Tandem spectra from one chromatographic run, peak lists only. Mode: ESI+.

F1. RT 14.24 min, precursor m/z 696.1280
m/z | 115.0760 | 153.0400 | 157.1006 | 216.1573 | 250.1579 | 252.2021 | 267.1706 | 329.2022 | 346.2770 | 351.1917 | 363.2101 | 397.2278 | 467.3088 | 483.8119 | 521.2449 | 525.8434 | 591.3574 | 609.5728 | 610.4887 | 628.4062 | 655.9898 | 668.8065 | 682.4323
abundance | 22 | 36 | 23 | 80 | 36 | 36 | 22 | 32 | 21 | 100 | 48 | 27 | 22 | 52 | 20 | 21 | 21 | 26 | 26 | 26 | 22 | 88 | 40

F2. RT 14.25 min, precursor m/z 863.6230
m/z | 157.1056 | 175.1414 | 184.2090 | 186.1293 | 417.2987 | 477.8756 | 486.3367 | 619.4105 | 634.4452 | 673.1153 | 709.4907 | 737.5179 | 738.7831 | 789.9480 | 795.6625 | 818.6090 | 845.5971 | 863.6253
abundance | 2 | 3 | 2 | 3 | 2 | 2 | 1 | 1 | 1 | 2 | 1 | 1 | 2 | 1 | 1 | 1 | 1 | 100

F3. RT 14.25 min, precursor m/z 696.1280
m/z | 65.0374 | 81.0344 | 117.0913 | 175.1466 | 237.1011 | 269.1915 | 299.2148 | 383.3328 | 383.3433 | 421.2444 | 425.2575 | 425.7537 | 438.2990 | 454.2879 | 454.7793 | 489.3454 | 504.3549 | 505.3387 | 517.5341 | 611.1487 | 655.9379 | 664.4429 | 673.7817 | 677.8261 | 687.4792 | 693.9163 | 696.1263
abundance | 16 | 20 | 15 | 37 | 18 | 16 | 24 | 24 | 16 | 33 | 19 | 28 | 35 | 16 | 15 | 20 | 48 | 20 | 18 | 15 | 23 | 33 | 15 | 58 | 24 | 17 | 100

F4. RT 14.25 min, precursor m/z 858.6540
m/z | 157.1229 | 163.1270 | 165.0918 | 193.1312 | 202.9193 | 217.0826 | 230.1484 | 239.1476 | 269.2502 | 278.2488 | 283.2635 | 314.2059 | 325.2137 | 327.2843 | 389.2820 | 441.3036 | 494.8131 | 498.3061 | 599.5057 | 603.5388 | 638.4498 | 671.9422 | 713.8292 | 784.5155 | 795.5263 | 840.1785 | 841.7683 | 858.6428
abundance | 28 | 15 | 13 | 38 | 14 | 13 | 23 | 16 | 12 | 13 | 41 | 19 | 20 | 20 | 13 | 13 | 18 | 12 | 15 | 17 | 12 | 23 | 15 | 12 | 14 | 16 | 14 | 100

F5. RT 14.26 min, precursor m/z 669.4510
m/z | 85.0996 | 158.1268 | 165.1071 | 283.2631 | 311.2933 | 365.2073 | 377.2711 | 382.2841 | 387.2450 | 406.7884 | 467.3122 | 496.3314 | 505.3231 | 515.5993 | 524.8524 | 561.3772 | 611.4176 | 622.4481 | 648.6756 | 653.4371
abundance | 29 | 23 | 24 | 26 | 29 | 24 | 39 | 29 | 52 | 26 | 23 | 36 | 26 | 34 | 30 | 56 | 100 | 28 | 25 | 28

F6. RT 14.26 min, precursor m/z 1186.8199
m/z | 603.3618 | 603.3850 | 604.3910 | 605.3712 | 605.3934 | 605.4180 | 606.3785 | 606.4036 | 669.4554 | 913.2625 | 1186.8215
abundance | 6 | 34 | 100 | 35 | 58 | 21 | 14 | 35 | 4 | 5 | 29

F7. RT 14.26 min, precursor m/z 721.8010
m/z | 124.0870 | 175.0363 | 185.1193 | 233.1861 | 237.1688 | 267.1303 | 282.1812 | 314.2122 | 382.2284 | 413.3163 | 430.2172 | 437.3142 | 504.4629 | 510.8055 | 524.5314 | 589.3279 | 590.0944 | 603.4874 | 604.3845 | 633.4564 | 662.5528 | 681.3627 | 682.2930 | 682.6230 | 719.4738 | 721.7948
abundance | 10 | 17 | 11 | 24 | 14 | 12 | 11 | 15 | 10 | 10 | 12 | 10 | 14 | 13 | 12 | 10 | 16 | 12 | 10 | 36 | 15 | 11 | 14 | 14 | 16 | 100

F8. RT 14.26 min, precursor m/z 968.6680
m/z | 224.9766 | 430.3284 | 447.4048 | 486.4583 | 599.7518 | 620.4972 | 713.4281 | 740.5400 | 805.8074 | 882.8420 | 929.9141 | 962.0099 | 967.1539 | 968.6539
abundance | 4 | 4 | 3 | 3 | 4 | 5 | 4 | 3 | 3 | 4 | 3 | 12 | 5 | 100

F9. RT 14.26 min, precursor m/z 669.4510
m/z | 115.0770 | 117.0960 | 137.0988 | 211.8488 | 257.1171 | 265.1737 | 272.1766 | 283.2625 | 299.2010 | 331.2009 | 331.2093 | 339.1289 | 389.2476 | 389.2594 | 408.2626 | 437.2771 | 453.1384 | 495.3477 | 506.3336 | 602.3276 | 619.3945 | 620.4308 | 640.7654 | 642.4504 | 653.1666 | 657.9054 | 669.4610
abundance | 3 | 3 | 3 | 2 | 3 | 2 | 2 | 2 | 5 | 2 | 3 | 2 | 3 | 2 | 2 | 2 | 2 | 2 | 2 | 2 | 2 | 3 | 2 | 2 | 2 | 2 | 100

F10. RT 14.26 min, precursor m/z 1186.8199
m/z | 111.0436 | 300.7799 | 603.3936 | 603.4291 | 603.8213 | 604.3785 | 604.3994 | 605.3597 | 605.3884 | 606.3927 | 607.3773 | 607.9487 | 608.3852 | 613.8574 | 722.5323 | 787.5500 | 796.0514 | 966.5253 | 1030.5490 | 1144.7545 | 1145.1436 | 1186.8375
abundance | 5 | 7 | 46 | 7 | 4 | 46 | 56 | 16 | 100 | 64 | 9 | 6 | 4 | 4 | 7 | 4 | 7 | 4 | 7 | 4 | 4 | 12

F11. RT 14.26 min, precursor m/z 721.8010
m/z | 109.1028 | 157.1212 | 439.2501 | 463.0569 | 527.7838 | 551.3445 | 553.5558 | 573.3665 | 616.5590 | 621.3744 | 659.5939 | 679.6176 | 680.4597
abundance | 40 | 45 | 60 | 55 | 60 | 40 | 100 | 40 | 38 | 38 | 38 | 43 | 38

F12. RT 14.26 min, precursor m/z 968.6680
m/z | 59.0511 | 225.2551 | 304.2072 | 444.2385 | 627.3302 | 687.8037 | 814.5453 | 900.6651 | 966.0443 | 968.6671
abundance | 9 | 5 | 7 | 5 | 13 | 6 | 6 | 7 | 6 | 100

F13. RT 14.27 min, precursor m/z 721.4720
m/z | 273.2639 | 441.4340 | 555.9813 | 575.5272 | 609.3627 | 625.6010 | 684.4990 | 700.7001 | 721.4745
abundance | 5 | 3 | 6 | 3 | 3 | 3 | 3 | 3 | 100

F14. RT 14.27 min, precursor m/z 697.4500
m/z | 116.1095 | 213.1078 | 232.1627 | 270.2051 | 286.2654 | 294.1659 | 397.2834 | 429.0219 | 480.2704 | 488.3263 | 525.3618 | 525.4052 | 600.5174 | 609.4554 | 609.5662 | 639.5114 | 679.6168 | 680.6487 | 697.4561
abundance | 18 | 4 | 5 | 5 | 7 | 5 | 6 | 6 | 4 | 5 | 6 | 8 | 12 | 5 | 5 | 6 | 6 | 7 | 100

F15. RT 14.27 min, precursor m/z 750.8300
m/z | 177.1117 | 214.1333 | 273.1939 | 281.1916 | 299.1971 | 381.0347 | 505.3188 | 542.6204 | 561.2363 | 576.3717 | 593.4435 | 625.4988 | 628.5823 | 640.2665 | 641.4067 | 647.4295 | 664.4648 | 680.4329 | 687.6381 | 687.6992 | 690.9937 | 712.0598 | 723.1261 | 750.8315
abundance | 11 | 6 | 13 | 5 | 6 | 7 | 6 | 9 | 8 | 6 | 10 | 6 | 6 | 7 | 5 | 13 | 7 | 6 | 6 | 7 | 7 | 5 | 8 | 100

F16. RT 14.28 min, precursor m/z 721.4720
m/z | 100.1112 | 149.0257 | 277.1775 | 281.2430 | 369.1291 | 403.2787 | 417.1763 | 446.7348 | 458.3262 | 482.8101 | 514.2802 | 550.3779 | 630.4044 | 640.4123 | 667.5660 | 680.9690 | 696.4966 | 698.9576 | 706.4910 | 721.4768
abundance | 3 | 3 | 3 | 3 | 3 | 3 | 3 | 4 | 4 | 3 | 3 | 3 | 4 | 3 | 3 | 5 | 3 | 3 | 3 | 100

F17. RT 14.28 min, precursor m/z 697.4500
m/z | 163.1474 | 170.0911 | 282.2925 | 352.1790 | 451.9161 | 459.2837 | 496.4625 | 529.3235 | 544.9832 | 654.4133 | 678.0891 | 680.6628 | 682.2326
abundance | 25 | 35 | 83 | 25 | 46 | 33 | 25 | 28 | 31 | 33 | 28 | 100 | 25

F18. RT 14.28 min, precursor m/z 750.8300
m/z | 447.4210 | 468.3398 | 494.4237 | 531.4380 | 563.3671 | 585.3477 | 617.6230 | 627.7736 | 659.6042 | 671.5985 | 681.7812 | 688.6391 | 689.6471 | 699.1187 | 707.4975 | 717.8104 | 750.8286
abundance | 8 | 11 | 9 | 13 | 8 | 8 | 8 | 13 | 12 | 18 | 10 | 17 | 8 | 13 | 12 | 11 | 100

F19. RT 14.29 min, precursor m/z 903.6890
m/z | 107.0827 | 157.1160 | 278.2242 | 330.1302 | 377.2660 | 505.3397 | 576.9796 | 635.4072 | 648.4455 | 677.4962 | 688.4607 | 786.5876 | 811.7859 | 856.8376 | 858.6594 | 859.6687 | 866.9796 | 877.5818 | 895.7291 | 903.6768
abundance | 4 | 3 | 4 | 3 | 4 | 4 | 7 | 11 | 3 | 3 | 6 | 3 | 3 | 4 | 4 | 3 | 3 | 12 | 4 | 100

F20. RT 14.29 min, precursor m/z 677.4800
m/z | 276.1198 | 308.1830 | 374.2173 | 388.2868 | 394.0682 | 395.3133 | 425.3175 | 436.2631 | 449.3429 | 450.3506 | 500.9615 | 516.8540 | 531.4272 | 536.3187 | 545.4642 | 579.3918 | 580.5825 | 621.3716 | 622.4137 | 631.4672 | 636.6293 | 637.0075 | 657.3536 | 663.4587
abundance | 27 | 35 | 24 | 21 | 24 | 31 | 30 | 100 | 22 | 23 | 31 | 21 | 28 | 24 | 21 | 27 | 21 | 23 | 22 | 48 | 26 | 33 | 21 | 28

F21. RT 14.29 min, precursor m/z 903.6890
m/z | 159.1111 | 349.2765 | 359.1216 | 365.1810 | 433.3391 | 547.5609 | 581.9470 | 584.4110 | 632.8135 | 653.5031 | 668.0948 | 674.6429 | 800.5382 | 801.6472 | 818.5915 | 818.7086 | 819.2896 | 852.5813 | 862.9558 | 865.5698 | 871.3657 | 876.5560 | 903.6785
abundance | 3 | 8 | 2 | 3 | 4 | 4 | 3 | 2 | 3 | 3 | 4 | 3 | 3 | 5 | 3 | 3 | 5 | 2 | 3 | 2 | 3 | 3 | 100

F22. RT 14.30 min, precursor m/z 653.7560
m/z | 74.0960 | 196.1356 | 207.0349 | 280.2625 | 291.1852 | 298.2623 | 306.2502 | 327.1168 | 353.2102 | 420.1947 | 455.3647 | 481.3589 | 486.1854 | 533.3678 | 563.3875 | 563.5345 | 607.3565 | 617.5029
abundance | 28 | 33 | 53 | 41 | 39 | 28 | 39 | 34 | 30 | 100 | 31 | 31 | 31 | 44 | 31 | 37 | 70 | 30

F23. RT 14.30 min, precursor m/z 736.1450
m/z | 185.1532 | 339.6978 | 367.1886 | 379.3556 | 396.9066 | 427.4077 | 429.2652 | 435.3584 | 445.4175 | 459.4169 | 545.5144 | 572.5352 | 583.1060 | 605.6403 | 612.4170 | 634.4088 | 679.4619 | 699.4616 | 709.4326 | 713.6380 | 730.1265
abundance | 39 | 37 | 51 | 69 | 53 | 39 | 37 | 39 | 100 | 45 | 45 | 59 | 37 | 41 | 37 | 49 | 43 | 41 | 55 | 69 | 63

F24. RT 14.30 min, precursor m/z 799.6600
m/z | 231.1153 | 285.8726 | 315.1985 | 359.2954 | 437.5048 | 470.3065 | 499.3242 | 715.9757 | 736.6178 | 758.5168 | 769.3495 | 799.6716
abundance | 46 | 100 | 38 | 32 | 44 | 32 | 38 | 48 | 37 | 37 | 29 | 90

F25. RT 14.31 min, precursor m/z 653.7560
m/z | 165.1294 | 210.1127 | 275.0957 | 316.2215 | 349.2866 | 388.7473 | 404.2545 | 411.2525 | 431.0856 | 438.4269 | 476.2496 | 485.3136 | 542.3531 | 554.3768 | 563.3602 | 571.9453 | 582.8689 | 592.5457 | 615.6790 | 623.0586 | 643.8065
abundance | 39 | 37 | 47 | 51 | 49 | 47 | 51 | 65 | 41 | 100 | 67 | 39 | 35 | 59 | 51 | 39 | 35 | 41 | 69 | 35 | 35

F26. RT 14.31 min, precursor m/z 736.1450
m/z | 83.9002 | 117.0946 | 146.0964 | 186.1289 | 235.9767 | 252.2018 | 281.1964 | 295.1727 | 302.0770 | 302.2050 | 312.3329 | 318.1735 | 377.3557 | 435.9622 | 454.2980 | 505.0148 | 562.3680 | 600.2742 | 614.3203 | 622.4390 | 674.5241 | 676.6063 | 691.5361 | 695.4604 | 718.5151 | 736.1497
abundance | 4 | 5 | 7 | 5 | 4 | 9 | 6 | 4 | 5 | 6 | 6 | 4 | 6 | 7 | 6 | 4 | 9 | 6 | 8 | 5 | 5 | 7 | 5 | 4 | 4 | 100

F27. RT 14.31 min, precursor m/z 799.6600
m/z | 125.0651 | 310.2242 | 319.2261 | 376.3397 | 379.2188 | 405.3329 | 426.2664 | 497.3291 | 505.3861 | 543.2588 | 599.0633 | 633.7571 | 658.3422 | 687.4548 | 689.8618 | 701.4240 | 701.6120 | 717.9243 | 721.5006 | 737.5717 | 754.5742 | 760.2420 | 771.5283 | 781.7865 | 782.7078
abundance | 26 | 26 | 35 | 29 | 51 | 100 | 34 | 26 | 32 | 26 | 38 | 43 | 31 | 26 | 50 | 35 | 32 | 41 | 35 | 26 | 43 | 34 | 28 | 29 | 31

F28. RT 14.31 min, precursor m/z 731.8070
m/z | 161.1380 | 206.1520 | 209.1577 | 231.1422 | 289.2036 | 301.1111 | 311.2959 | 350.2256 | 379.0842 | 403.3444 | 477.3463 | 511.2001 | 562.0225 | 599.4421 | 657.4476 | 687.5637 | 689.5199 | 731.8096
abundance | 5 | 4 | 5 | 4 | 6 | 6 | 4 | 6 | 4 | 4 | 5 | 9 | 4 | 10 | 4 | 4 | 4 | 100

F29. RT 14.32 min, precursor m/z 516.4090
m/z | 138.1264 | 165.1706 | 190.0234 | 218.1207 | 439.2796 | 457.3209 | 473.2594 | 495.8192
abundance | 27 | 40 | 27 | 81 | 29 | 37 | 100 | 29

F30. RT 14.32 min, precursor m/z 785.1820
m/z | 124.0960 | 148.0284 | 296.2216 | 369.3014 | 376.2573 | 389.2609 | 488.3476 | 559.5377 | 573.4789 | 663.4579 | 685.6019 | 722.4722 | 725.5396 | 739.4001 | 744.2531 | 757.1545 | 771.4739 | 773.1873 | 785.1896
abundance | 8 | 4 | 4 | 5 | 4 | 7 | 5 | 5 | 4 | 4 | 4 | 4 | 7 | 5 | 11 | 6 | 5 | 5 | 100

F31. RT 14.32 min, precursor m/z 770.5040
m/z | 115.0765 | 186.1306 | 205.0827 | 235.1352 | 281.2328 | 351.2806 | 489.3521 | 500.8509 | 502.4732 | 536.4244 | 546.0352 | 576.3758 | 588.7343 | 593.5107 | 669.1276 | 709.6271 | 710.6486 | 711.6711 | 725.4310 | 741.1023 | 748.4402 | 751.5146 | 770.5107
abundance | 8 | 9 | 5 | 8 | 8 | 5 | 7 | 5 | 9 | 6 | 9 | 5 | 6 | 5 | 21 | 5 | 11 | 6 | 5 | 7 | 5 | 6 | 100

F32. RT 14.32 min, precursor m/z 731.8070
m/z | 115.0758 | 117.0861 | 142.9460 | 179.1092 | 182.1228 | 186.1196 | 231.1733 | 269.2345 | 281.1996 | 512.0192 | 529.3787 | 562.4764 | 568.4872 | 588.3663 | 589.5919 | 607.4100 | 647.4958 | 651.4180 | 682.4312 | 687.3710 | 695.5684 | 714.4913 | 725.2059
abundance | 26 | 26 | 42 | 29 | 35 | 30 | 29 | 45 | 26 | 100 | 29 | 41 | 71 | 30 | 83 | 74 | 46 | 32 | 41 | 54 | 26 | 29 | 41

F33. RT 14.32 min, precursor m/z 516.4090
m/z | 233.1526 | 238.2136 | 287.1270 | 368.1707 | 442.3962 | 461.2849 | 472.2438
abundance | 77 | 70 | 100 | 60 | 63 | 100 | 70

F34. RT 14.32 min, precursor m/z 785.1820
m/z | 185.1467 | 215.1396 | 278.1531 | 319.1730 | 355.0699 | 366.1934 | 505.3736 | 598.4156 | 612.3265 | 658.6337 | 673.4388 | 702.2123 | 745.6232 | 758.5803 | 766.7032 | 770.1823 | 774.8036 | 785.1921
abundance | 3 | 3 | 3 | 5 | 3 | 3 | 7 | 3 | 3 | 6 | 4 | 3 | 5 | 3 | 4 | 5 | 3 | 100

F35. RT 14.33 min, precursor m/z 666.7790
m/z | 157.1146 | 215.1439 | 215.1567 | 221.0916 | 228.8139 | 231.2190 | 233.1749 | 239.2378 | 313.1934 | 341.0126 | 344.2108 | 344.7757 | 381.2671 | 410.2470 | 429.0996 | 438.7845 | 468.8201 | 475.0158 | 539.3784 | 606.4655 | 627.1911 | 631.5099 | 634.5162
abundance | 44 | 39 | 37 | 46 | 51 | 53 | 68 | 58 | 47 | 40 | 42 | 53 | 42 | 56 | 100 | 56 | 60 | 44 | 42 | 37 | 63 | 44 | 61

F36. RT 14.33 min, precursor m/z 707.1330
m/z | 73.0644 | 177.1213 | 180.1515 | 185.1402 | 281.1789 | 302.2069 | 311.3423 | 343.2589 | 363.2597 | 383.3172 | 412.7347 | 519.3330 | 533.4998 | 543.3517 | 551.3416 | 590.3909 | 607.3788 | 608.6860 | 624.9461 | 626.5466 | 626.6898 | 658.4175 | 662.5660 | 663.4411 | 663.4708 | 665.4628 | 692.1624 | 704.3480
abundance | 35 | 61 | 53 | 42 | 39 | 48 | 29 | 35 | 100 | 39 | 52 | 34 | 31 | 40 | 29 | 40 | 39 | 29 | 29 | 29 | 94 | 29 | 34 | 63 | 34 | 40 | 89 | 40

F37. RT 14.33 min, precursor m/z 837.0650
m/z | 156.0961 | 283.2097 | 295.1921 | 302.2029 | 356.0781 | 357.0665 | 491.9116 | 496.3412 | 497.2303 | 512.3393 | 551.3143 | 553.3400 | 565.0630 | 580.1163 | 583.5558 | 584.4003 | 588.4258 | 644.3871 | 649.4117 | 682.6174 | 751.6011 | 837.0660
abundance | 4 | 6 | 6 | 15 | 4 | 5 | 7 | 5 | 4 | 5 | 7 | 5 | 6 | 8 | 5 | 5 | 4 | 5 | 5 | 4 | 5 | 100

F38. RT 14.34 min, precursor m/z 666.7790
m/z | 149.1334 | 156.1082 | 209.1392 | 245.1495 | 281.1893 | 295.2266 | 301.1413 | 305.2091 | 339.2430 | 345.1709 | 345.2285 | 408.7712 | 409.8282 | 410.2610 | 423.3062 | 438.7809 | 467.3029 | 497.3206 | 523.4396 | 526.3409 | 583.8895 | 584.3667 | 588.4031 | 612.9008 | 633.4559 | 639.0789 | 645.9236 | 652.3094
abundance | 32 | 34 | 35 | 28 | 28 | 27 | 42 | 31 | 32 | 100 | 30 | 59 | 28 | 27 | 27 | 30 | 32 | 50 | 27 | 36 | 27 | 31 | 57 | 34 | 27 | 28 | 45 | 27

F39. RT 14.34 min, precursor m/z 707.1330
m/z | 97.0721 | 144.8748 | 241.0852 | 270.2106 | 289.1979 | 313.1631 | 351.2154 | 362.2005 | 385.3466 | 431.2253 | 433.4350 | 455.2863 | 468.3110 | 471.2981 | 483.2882 | 580.5424 | 587.4771 | 589.4313 | 607.4022 | 630.1672 | 637.4282 | 638.7540 | 644.5674 | 650.8562 | 663.4581 | 705.1508 | 707.1353
abundance | 11 | 4 | 5 | 5 | 5 | 4 | 5 | 23 | 4 | 5 | 4 | 5 | 9 | 5 | 5 | 6 | 10 | 4 | 13 | 6 | 6 | 4 | 4 | 4 | 41 | 6 | 100

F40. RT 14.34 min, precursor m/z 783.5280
m/z | 69.0641 | 217.0555 | 388.2277 | 552.3380 | 590.3937 | 606.3798 | 664.9568 | 696.4661 | 699.4932 | 721.5508 | 725.4732 | 743.0093 | 754.4434 | 765.0189
abundance | 41 | 93 | 41 | 41 | 50 | 41 | 70 | 48 | 43 | 80 | 48 | 68 | 64 | 100

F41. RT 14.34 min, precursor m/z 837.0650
m/z | 347.3522 | 355.0811 | 435.4137 | 490.0434 | 505.3516 | 515.9025 | 565.0872 | 565.5042 | 628.4052 | 744.0945 | 754.9460 | 809.5115 | 837.0715
abundance | 10 | 12 | 6 | 7 | 6 | 8 | 5 | 4 | 4 | 21 | 6 | 13 | 100

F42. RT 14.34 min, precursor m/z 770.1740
m/z | 100.1089 | 100.1211 | 106.9621 | 173.1215 | 190.9282 | 232.2628 | 241.2212 | 244.1680 | 264.1337 | 283.2650 | 372.2937 | 390.2650 | 474.2883 | 493.3202 | 513.8933 | 530.0315 | 563.3602 | 574.1102 | 625.5007 | 649.5994 | 657.2700 | 669.3692 | 675.3407 | 699.4891 | 707.6473 | 727.6580 | 733.4896 | 770.1754
abundance | 7 | 17 | 8 | 9 | 10 | 9 | 8 | 7 | 6 | 36 | 6 | 6 | 6 | 12 | 8 | 26 | 8 | 6 | 10 | 9 | 6 | 6 | 6 | 7 | 6 | 8 | 6 | 100

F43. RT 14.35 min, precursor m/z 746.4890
m/z | 89.0596 | 112.1254 | 194.9978 | 239.1413 | 275.6973 | 345.2054 | 349.1695 | 389.3405 | 403.9697 | 415.9382 | 458.9250 | 544.7021 | 552.5217 | 587.9413 | 623.8314 | 641.5416 | 670.4167 | 670.4366 | 670.7039 | 671.4395 | 711.5253 | 712.0925 | 746.4947
abundance | 4 | 5 | 4 | 8 | 5 | 4 | 5 | 5 | 16 | 5 | 4 | 4 | 4 | 4 | 6 | 4 | 9 | 12 | 4 | 5 | 4 | 4 | 100

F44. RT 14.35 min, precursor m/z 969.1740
m/z | 531.2234 | 533.8676 | 718.5259 | 718.8547 | 781.1771 | 900.6820 | 909.8229 | 913.6084 | 934.6271 | 942.2974 | 969.1652
abundance | 5 | 14 | 4 | 5 | 5 | 7 | 4 | 5 | 16 | 4 | 100

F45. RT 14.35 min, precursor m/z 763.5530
m/z | 163.1574 | 195.0987 | 215.1547 | 297.1308 | 377.2685 | 395.2824 | 427.1770 | 445.3604 | 522.6723 | 548.3108 | 561.4288 | 593.4232 | 605.5724 | 682.5132 | 683.6568 | 747.9841
abundance | 20 | 18 | 19 | 20 | 18 | 33 | 100 | 18 | 18 | 26 | 24 | 27 | 19 | 25 | 23 | 18

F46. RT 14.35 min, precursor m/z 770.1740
m/z | 113.0565 | 152.8128 | 195.0068 | 233.1448 | 283.2672 | 284.2685 | 307.1605 | 322.2418 | 345.2429 | 353.1224 | 382.1996 | 406.6849 | 440.6806 | 445.3086 | 481.2871 | 537.3181 | 557.3937 | 582.4016 | 611.9733 | 638.6097 | 643.4451 | 644.6158 | 657.3553 | 679.4808 | 682.8565 | 726.1951 | 752.0959 | 770.1736
abundance | 5 | 5 | 14 | 4 | 44 | 5 | 8 | 4 | 4 | 5 | 4 | 4 | 5 | 4 | 4 | 4 | 5 | 4 | 4 | 4 | 4 | 5 | 4 | 8 | 4 | 5 | 9 | 100

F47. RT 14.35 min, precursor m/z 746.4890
m/z | 101.0645 | 115.1094 | 173.1143 | 206.1388 | 240.1528 | 251.0855 | 292.1807 | 295.2031 | 369.3729 | 387.2542 | 409.2473 | 438.2908 | 488.2924 | 541.4447 | 547.3271 | 602.4494 | 640.3904 | 641.3249 | 668.5975 | 669.6349 | 670.4045 | 670.4366 | 671.4116 | 704.4767 | 706.5156 | 706.9714 | 729.1388 | 746.4938
abundance | 4 | 3 | 3 | 3 | 4 | 3 | 4 | 3 | 3 | 3 | 3 | 4 | 3 | 3 | 4 | 4 | 5 | 4 | 3 | 3 | 4 | 5 | 3 | 3 | 3 | 3 | 3 | 100

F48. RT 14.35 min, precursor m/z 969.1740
m/z | 273.1992 | 370.8132 | 486.3576 | 593.0906 | 618.3882 | 655.3807 | 688.9167 | 694.5073 | 707.1363 | 715.0479 | 783.0662 | 958.8788 | 969.1639
abundance | 8 | 4 | 3 | 3 | 6 | 3 | 4 | 3 | 7 | 4 | 3 | 3 | 100

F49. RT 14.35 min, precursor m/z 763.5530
m/z | 115.0762 | 186.1212 | 259.2408 | 269.1875 | 363.2473 | 368.2135 | 407.4513 | 423.2820 | 431.0800 | 447.3001 | 467.3618 | 482.3200 | 485.3139 | 497.3505 | 566.2065 | 650.9888 | 686.3964 | 718.6115 | 718.6917 | 736.8197 | 748.7675
abundance | 84 | 45 | 51 | 41 | 51 | 71 | 63 | 45 | 100 | 51 | 41 | 55 | 63 | 37 | 55 | 43 | 53 | 45 | 45 | 37 | 47

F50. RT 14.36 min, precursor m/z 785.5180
m/z | 129.0827 | 181.1604 | 249.0680 | 267.1631 | 321.0326 | 323.2581 | 362.7737 | 393.3722 | 419.1983 | 587.4071 | 644.5904 | 664.6340 | 667.9219 | 688.7016 | 704.9625 | 724.9622 | 737.5193 | 745.4349 | 749.5425 | 751.9669 | 758.1755 | 768.7647 | 770.7546 | 785.5262
abundance | 5 | 6 | 6 | 8 | 6 | 6 | 7 | 10 | 10 | 12 | 8 | 11 | 8 | 6 | 7 | 10 | 7 | 6 | 6 | 6 | 8 | 15 | 6 | 100

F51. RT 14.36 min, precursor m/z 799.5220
m/z | 102.0982 | 267.2641 | 403.8800 | 436.3708 | 451.3207 | 525.3576 | 540.4342 | 574.0641 | 579.1790 | 582.3472 | 637.5692 | 679.4522 | 690.9677 | 711.6284 | 718.9374 | 720.5768 | 747.6470 | 777.1533 | 781.5403
abundance | 30 | 58 | 30 | 30 | 44 | 34 | 31 | 34 | 44 | 33 | 34 | 31 | 33 | 100 | 33 | 33 | 37 | 30 | 48

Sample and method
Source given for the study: cover crops
Preparation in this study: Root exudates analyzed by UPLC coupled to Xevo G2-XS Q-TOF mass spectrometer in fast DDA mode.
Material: root exudate
Project: CoverCrop RootExudates LCMS/MS DDA
